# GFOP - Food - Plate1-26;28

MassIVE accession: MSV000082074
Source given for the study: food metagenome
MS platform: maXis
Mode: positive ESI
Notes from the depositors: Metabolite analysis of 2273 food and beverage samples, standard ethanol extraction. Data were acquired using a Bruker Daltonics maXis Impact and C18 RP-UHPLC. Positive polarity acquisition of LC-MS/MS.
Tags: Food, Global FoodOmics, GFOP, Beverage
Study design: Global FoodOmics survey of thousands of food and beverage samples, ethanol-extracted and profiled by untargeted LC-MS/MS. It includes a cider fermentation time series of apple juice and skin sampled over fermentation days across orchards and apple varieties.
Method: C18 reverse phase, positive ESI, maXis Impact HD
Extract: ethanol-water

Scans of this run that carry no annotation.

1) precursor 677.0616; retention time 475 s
strong (>30%): 307.2461 133.0790
medium (5-30%): 309.2586 308.2491 283.2477 177.1024 145.0784 109.0953 95.0813 89.0559

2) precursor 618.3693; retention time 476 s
strong (>30%): 307.2489 133.0800 89.0565
medium (5-30%): 309.2613 308.2523 177.1039 145.0798 124.0756 109.0965 95.0821

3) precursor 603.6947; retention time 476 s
strong (>30%): 307.2487 133.0800 89.0567
medium (5-30%): 309.2617 308.2525 263.2244 177.1039 145.0794 109.0967 95.0820

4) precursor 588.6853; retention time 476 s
strong (>30%): 307.2490 133.0802 89.0566
medium (5-30%): 308.2524 263.2248 177.1043 145.0793 124.0755 109.0967 95.0820

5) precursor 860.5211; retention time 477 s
strong (>30%): 307.2523 133.0815
medium (5-30%): 308.2557 177.1061 89.0576
weak (<5%): 351.2767 309.2619 289.2422 221.1307 175.0904

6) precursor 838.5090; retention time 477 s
strong (>30%): 307.2525 133.0815
medium (5-30%): 308.2558 177.1061 89.0576
weak (<5%): 351.2775 309.2622 289.2424 221.1304 145.0810

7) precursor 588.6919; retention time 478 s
strong (>30%): 307.2524 133.0816 89.0577
medium (5-30%): 309.2645 308.2557 177.1058 145.0810 109.0978 102.0648 95.0829

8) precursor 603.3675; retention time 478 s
strong (>30%): 307.2522 133.0815 89.0577
medium (5-30%): 309.2652 308.2558 305.2368 177.1060 145.0813 109.0978 95.0829

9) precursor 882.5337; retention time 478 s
strong (>30%): 307.2524 133.0815
medium (5-30%): 308.2556 177.1060 89.0577
weak (<5%): 351.2771 309.2610 289.2423 221.1302 145.0811

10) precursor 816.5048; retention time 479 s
strong (>30%): 307.2556 133.0829
medium (5-30%): 308.2589 177.1078 89.0585
weak (<5%): 351.2807 309.2655 289.2453 221.1328 145.0826

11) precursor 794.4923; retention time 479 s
strong (>30%): 307.2554 133.0828
medium (5-30%): 308.2587 177.1078 89.0585
weak (<5%): 351.2810 309.2650 289.2455 221.1326 145.0826

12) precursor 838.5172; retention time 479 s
strong (>30%): 307.2555 133.0828
medium (5-30%): 308.2588 177.1078 89.0585
weak (<5%): 351.2807 309.2651 289.2453 221.1329 145.0825
